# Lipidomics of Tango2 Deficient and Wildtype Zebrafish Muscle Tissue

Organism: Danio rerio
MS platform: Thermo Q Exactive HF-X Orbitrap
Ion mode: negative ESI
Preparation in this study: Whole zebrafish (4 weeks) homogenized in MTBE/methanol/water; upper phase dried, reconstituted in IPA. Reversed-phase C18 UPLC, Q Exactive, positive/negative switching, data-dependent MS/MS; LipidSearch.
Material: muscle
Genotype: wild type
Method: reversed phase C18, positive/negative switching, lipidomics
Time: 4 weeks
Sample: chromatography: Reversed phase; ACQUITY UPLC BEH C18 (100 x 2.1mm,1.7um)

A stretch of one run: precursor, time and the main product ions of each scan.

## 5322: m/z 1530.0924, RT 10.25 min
776.5288;438 746.5168;2805 710.3809;1338 436.2829;2905 418.2672;570 394.5850;447 327.2332;10000 327.1931;681 283.2434;3850 269.2466;652 239.2372;634 229.1958;529 196.0375;962 186.8432;400 140.0110;1187

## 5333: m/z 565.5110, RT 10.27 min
301.7221;2004 296.7469;2019 235.8005;1986 215.2554;2032 215.2203;6802 215.1798;10000 215.1418;2827 91.9724;2445 82.9261;1882 60.9450;3652 60.9420;2455

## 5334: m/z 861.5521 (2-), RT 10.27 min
702.5701;2891 434.0249;4176 419.2570;1926 283.2648;10000 279.2326;9755 241.0097;6620 223.0011;2081 185.6144;1549 152.9949;2740

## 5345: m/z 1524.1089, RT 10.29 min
740.5296;834 281.2493;5283 279.2334;10000 140.0112;445

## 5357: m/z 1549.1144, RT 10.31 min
480.3117;1265 328.2335;1047 327.2315;2108 302.2195;2397 301.2173;9761 284.2651;3225 283.2658;10000 281.2461;2502 279.2310;3928 277.2155;1997 269.2464;2952 257.2266;2179 256.2364;994 255.2343;4436 246.4669;1075 241.2162;2534 196.0386;1716 173.1902;966 140.0109;2035

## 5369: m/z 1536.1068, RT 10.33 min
764.5242;2483 730.5510;751 709.6843;1031 480.3130;1299 303.2317;749 301.6540;1429 301.2177;10000 283.2648;8979 281.2469;1656 279.2334;1766 269.2469;545 267.2338;1775 257.2280;2334 255.2331;1987 241.2170;458 203.1807;449 198.8213;413 196.0378;1083 140.0114;1353

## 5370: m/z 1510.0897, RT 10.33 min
764.5280;2554 709.8441;614 709.6974;613 480.3109;915 301.2176;9902 283.2649;10000 283.2327;565 281.2463;558 279.2307;938 267.2310;408 257.2281;1891 255.2313;1266 241.2166;545 203.1806;421 196.0370;775 140.0118;1138

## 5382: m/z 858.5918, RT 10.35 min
798.5606;493 702.3416;626 651.7552;502 388.9450;431 349.2760;1249 337.1427;414 335.2592;4697 329.2486;866 255.2330;10000 134.0792;418 112.9845;627 78.9581;966 60.9364;934

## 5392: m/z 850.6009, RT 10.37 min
790.5679;1476 719.0728;1002 701.9692;1959 701.8439;1060 674.9998;1196 480.3435;2443 455.4702;931 327.2332;10000 283.2425;4521 255.2330;1981 244.9263;923 102.0454;988 79.0086;902 78.9580;1154 60.9418;1833 60.9386;1560

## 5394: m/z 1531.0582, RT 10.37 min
983.1779;607 960.1752;540 765.5360;800 764.5292;696 709.7344;1808 680.9868;548 630.2291;707 602.6045;569 531.0043;721 480.3130;867 329.2445;582 302.2217;2527 301.7099;1334 301.2178;8696 301.1845;720 284.2660;2242 283.2648;10000 258.2314;800 257.2256;1936 196.0381;807 163.4091;437 152.7405;522 140.0112;649 125.4851;517

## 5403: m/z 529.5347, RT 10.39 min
529.5354;2698 499.5221;969 497.5067;717 481.5110;443 301.7028;925 282.2448;1154 273.2929;496 270.2820;1355 266.2492;10000 266.2170;598 244.2664;2847 241.2178;1113 240.2337;1682 239.2379;499 223.2073;3086 60.9407;598

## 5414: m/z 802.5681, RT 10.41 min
742.5470;953 702.3384;1047 598.2894;574 327.2346;2161 301.7050;1239 295.2658;3357 283.2440;1031 281.2502;2271 279.2332;10000 255.2334;6104 253.7565;501 253.2186;635 168.0423;654 140.0110;687 128.0523;471 78.9581;1069 60.9411;1510
